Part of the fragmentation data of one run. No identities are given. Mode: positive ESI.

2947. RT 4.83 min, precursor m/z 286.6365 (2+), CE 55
70.066, 118
72.045, 83
86.097, 85
91.055, 96
97.008, 59
98.061, 71
117.058, 98
120.081, 163
128.107, 349
130.065, 1000
131.069, 253
132.024, 101
132.072, 118
159.047, 82
160.055, 256
174.071, 234
206.267, 83
259.101, 78
277.113, 219
304.873, 95
305.109, 68
323.118, 76

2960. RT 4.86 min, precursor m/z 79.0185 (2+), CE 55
54.359, 26
54.868, 30
56.966, 747
58.505, 46
60.935, 28
60.987, 57
63.264, 28
65.692, 27
65.791, 28
67.511, 131
68.428, 28
74.251, 26
76.516, 130
79.018, 45
79.022, 45
85.521, 65
88.024, 31
95.050, 47
97.008, 1000
102.013, 32
120.024, 175
127.162, 26

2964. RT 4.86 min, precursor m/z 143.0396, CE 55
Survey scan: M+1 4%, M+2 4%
60.940, 149
60.987, 199
78.998, 350
84.960, 203
97.008, 942
120.024, 1000
138.034, 550

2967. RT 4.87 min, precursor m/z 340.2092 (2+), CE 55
58.042, 182
63.137, 127
65.579, 161
69.071, 131
70.066, 506
71.026, 127
73.029, 954
74.099, 165
81.071, 194
84.081, 251
86.097, 259
87.045, 282
89.060, 1000
91.055, 260
103.392, 136
120.081, 134
123.117, 185
145.050, 316
179.086, 660
207.664, 280
398.288, 130
523.271, 132

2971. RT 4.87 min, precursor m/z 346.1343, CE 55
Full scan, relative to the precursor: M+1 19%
132.024, 37
148.055, 26
158.039, 55
159.047, 228
160.055, 1000
164.050, 85
178.066, 33
183.071, 69
241.091, 30
259.102, 214
260.086, 47
277.113, 497
278.116, 33
287.097, 48
295.124, 120
300.129, 32
304.866, 41
305.108, 360
323.118, 948
324.122, 60
328.124, 37
346.134, 104

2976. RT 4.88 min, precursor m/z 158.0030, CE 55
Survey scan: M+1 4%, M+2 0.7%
60.987, 36
78.998, 422
97.008, 1000
106.992, 421
120.024, 78
125.003, 561
130.008, 41
148.019, 32

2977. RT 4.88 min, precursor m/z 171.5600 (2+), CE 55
55.055, 155
56.966, 427
70.066, 251
72.045, 462
78.998, 263
83.086, 170
89.072, 337
91.055, 436
97.008, 1000
120.024, 421
124.042, 181
124.552, 219
129.052, 342
130.008, 164
130.065, 169
138.057, 844
144.081, 470
148.019, 226
148.969, 153
149.565, 161
160.052, 517
169.058, 188

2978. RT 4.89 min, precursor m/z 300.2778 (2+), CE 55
58.066, 1000
70.066, 137
81.071, 62
84.082, 64
86.097, 96
99.045, 58
116.071, 59
120.081, 55
124.019, 56
130.065, 211
140.143, 191
156.011, 61
175.087, 80
204.081, 69
209.151, 94
235.167, 110
246.128, 75
273.140, 58
304.864, 161
304.886, 78
319.096, 76
347.291, 55

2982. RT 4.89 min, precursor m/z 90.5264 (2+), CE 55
56.570, 111
56.966, 834
63.668, 120
65.039, 328
67.511, 152
68.512, 179
68.658, 124
68.953, 1000
71.234, 108
71.323, 129
71.326, 109
71.336, 147
72.938, 195
74.268, 119
76.516, 182
77.480, 111
79.018, 123
80.927, 153
87.005, 290
113.964, 499
131.974, 161
135.688, 113

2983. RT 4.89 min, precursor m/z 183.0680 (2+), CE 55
56.966, 645
70.066, 373
91.055, 479
109.077, 134
124.042, 213
124.552, 156
129.052, 544
130.065, 178
137.049, 216
138.057, 1000
138.549, 158
138.559, 144
149.565, 195
151.047, 184
154.073, 120
154.908, 365
160.052, 953
160.554, 178
169.057, 405
171.560, 227
177.023, 141
199.123, 171

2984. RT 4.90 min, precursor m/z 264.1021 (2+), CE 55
56.966, 245
70.066, 547
91.055, 309
120.081, 542
129.052, 104
138.057, 220
154.074, 197
160.052, 266
169.057, 168
171.560, 99
172.028, 102
172.112, 137
177.023, 135
190.058, 141
199.063, 229
206.084, 118
227.076, 112
227.580, 97
301.086, 1000
302.090, 151
319.097, 402
324.102, 152

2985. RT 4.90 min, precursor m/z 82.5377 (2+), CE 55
55.055, 80
56.966, 681
58.505, 41
58.999, 33
59.522, 32
62.025, 40
67.511, 120
71.030, 1000
71.530, 90
72.028, 97
76.516, 42
77.009, 43
79.019, 57
80.035, 234
80.932, 39
81.034, 51
82.538, 271
100.025, 183
118.035, 48
121.958, 51
130.958, 38
148.969, 45

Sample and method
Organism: Bacteroides thetaiotaomicron
MS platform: Thermo Q-Exactive HF
Sample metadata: treatment: 13C-labelled inulin tracer; material: microbial cells; method: Fmoc-derivatization-LC-HRMS; strain: ATCC 29148; time: 24 h
Dataset: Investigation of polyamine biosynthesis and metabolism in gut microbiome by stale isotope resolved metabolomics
